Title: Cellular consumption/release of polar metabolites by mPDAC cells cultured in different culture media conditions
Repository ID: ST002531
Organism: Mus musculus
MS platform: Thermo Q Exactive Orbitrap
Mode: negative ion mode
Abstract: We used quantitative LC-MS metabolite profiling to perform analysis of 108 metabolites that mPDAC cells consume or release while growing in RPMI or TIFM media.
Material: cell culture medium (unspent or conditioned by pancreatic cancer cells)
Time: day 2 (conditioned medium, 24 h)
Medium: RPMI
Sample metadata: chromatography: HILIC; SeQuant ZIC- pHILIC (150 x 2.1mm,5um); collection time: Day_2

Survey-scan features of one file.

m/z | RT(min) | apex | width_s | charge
96.970 | 0.23 | 6.0e5 | 19 | -
94.981 | 0.54 | 4.1e6 | 21 | -
100.987 | 0.58 | 4.2e5 | 7 | -
100.986 | 0.72 | 4.8e5 | 24 | -
116.929 | 0.84 | 8.2e5 | 7 | -
104.000 | 0.88 | 8.9e5 | 24 | -
96.970 | 0.88 | 5.5e5 | 17 | -
116.929 | 0.96 | 7.4e5 | 7 | -
116.929 | 1.11 | 7.8e5 | 23 | -
94.981 | 1.15 | 4.1e6 | 34 | -
96.970 | 1.27 | 5.2e5 | 11 | -
100.986 | 1.35 | 4.4e5 | 11 | -
94.981 | 1.65 | 4.2e6 | 9 | -
104.000 | 1.65 | 1.1e6 | 51 | -
94.981 | 1.73 | 4.3e6 | 12 | -
779.655 | 1.83 | 5.1e5 | 20 | -
876.673 | 1.85 | 4.4e5 | 25 | -
535.286 | 1.85 | 4.2e5 | 13 | 1
420.300 | 1.85 | 3.8e5 | 23 | -
655.428 | 1.85 | 3.8e5 | 10 | -
489.281 | 1.85 | 3.7e5 | 12 | 1
776.636 | 1.85 | 3.5e5 | 16 | -
473.286 | 1.87 | 1.1e6 | 13 | 1
777.639 | 1.87 | 1.0e6 | 16 | -
886.714 | 1.87 | 9.1e5 | 19 | 1
888.729 | 1.87 | 5.1e5 | 16 | -
697.299 | 1.89 | 1.0e6 | 12 | 1
753.649 | 1.89 | 5.1e5 | 17 | -
860.706 | 1.89 | 3.7e5 | 17 | -
722.606 | 1.89 | 3.3e5 | 12 | -
797.637 | 1.89 | 2.5e5 | 19 | -
401.294 | 1.91 | 2.0e6 | 17 | 1
798.641 | 1.91 | 6.9e5 | 20 | -
781.671 | 1.91 | 3.7e5 | 12 | -
783.685 | 1.91 | 3.7e5 | 20 | -
856.675 | 1.91 | 2.6e5 | 19 | 1
283.266 | 1.93 | 7.7e7 | 16 | 1
357.304 | 1.93 | 6.1e6 | 17 | 1
347.283 | 1.93 | 1.8e6 | 19 | 1
339.203 | 1.93 | 1.7e6 | 16 | 1
884.698 | 1.93 | 1.4e6 | 19 | 1
723.603 | 1.93 | 1.0e6 | 12 | 1
96.970 | 1.93 | 8.9e5 | 58 | -
882.683 | 1.93 | 7.7e5 | 20 | 1
356.283 | 1.93 | 6.9e5 | 19 | 1
311.298 | 1.93 | 6.5e5 | 14 | -
858.691 | 1.93 | 4.8e5 | 19 | -
400.310 | 1.93 | 4.1e5 | 17 | -
159.525 | 1.93 | 3.9e5 | 12 | -
700.444 | 1.93 | 3.7e5 | 12 | -
353.218 | 1.93 | 3.7e5 | 15 | 1
309.176 | 1.93 | 3.2e5 | 15 | -
423.998 | 1.93 | 3.1e5 | 8 | -
881.677 | 1.93 | 2.7e5 | 12 | -
741.613 | 1.93 | 2.4e5 | 13 | -
255.235 | 1.95 | 1.5e8 | 20 | 1
325.187 | 1.95 | 2.1e7 | 15 | 1
695.572 | 1.95 | 2.3e6 | 14 | 1
393.281 | 1.95 | 2.1e6 | 20 | 1
293.181 | 1.95 | 1.3e6 | 14 | 1
387.188 | 1.95 | 9.8e5 | 12 | -
713.582 | 1.95 | 8.9e5 | 16 | 1
683.501 | 1.95 | 7.9e5 | 14 | 1
685.551 | 1.95 | 7.2e5 | 15 | -
694.576 | 1.95 | 4.5e5 | 13 | -
666.542 | 1.95 | 4.3e5 | 12 | -
231.167 | 1.95 | 4.1e5 | 15 | -
373.280 | 1.95 | 3.9e5 | 19 | -
299.311 | 1.95 | 3.9e5 | 20 | -
128.036 | 1.95 | 2.6e5 | 8 | -
401.311 | 1.95 | 2.5e5 | 16 | -
329.272 | 1.97 | 9.3e6 | 19 | 1
265.150 | 1.97 | 7.0e6 | 13 | 1
311.171 | 1.97 | 7.0e6 | 14 | 1
297.155 | 1.97 | 3.9e6 | 13 | 1
374.248 | 1.97 | 2.6e6 | 16 | 1
667.539 | 1.97 | 1.7e6 | 14 | 1
436.248 | 1.97 | 8.3e5 | 15 | 1
375.315 | 1.97 | 7.8e5 | 16 | 1
372.278 | 1.97 | 7.7e5 | 17 | -
297.296 | 1.97 | 7.6e5 | 17 | -
281.250 | 1.97 | 6.2e5 | 17 | 1
687.585 | 1.97 | 5.5e5 | 14 | 1
384.315 | 1.97 | 4.2e5 | 17 | 1
669.482 | 1.97 | 2.7e5 | 15 | -
373.263 | 1.99 | 2.6e6 | 19 | 1
365.249 | 1.99 | 1.2e6 | 22 | 1
283.140 | 1.99 | 8.2e5 | 9 | -
255.246 | 1.99 | 6.3e5 | 19 | -
273.129 | 1.99 | 5.4e5 | 12 | -
659.553 | 1.99 | 4.9e5 | 14 | -
255.213 | 1.99 | 2.7e5 | 17 | -
227.203 | 2.01 | 2.6e6 | 19 | 1
255.249 | 2.01 | 9.1e5 | 20 | -
295.280 | 2.01 | 7.4e5 | 15 | -
269.250 | 2.01 | 6.2e5 | 17 | -
655.468 | 2.01 | 4.3e5 | 15 | 1
255.217 | 2.01 | 3.5e5 | 20 | -
205.161 | 2.01 | 2.9e5 | 19 | -
371.283 | 2.01 | 2.6e5 | 15 | -
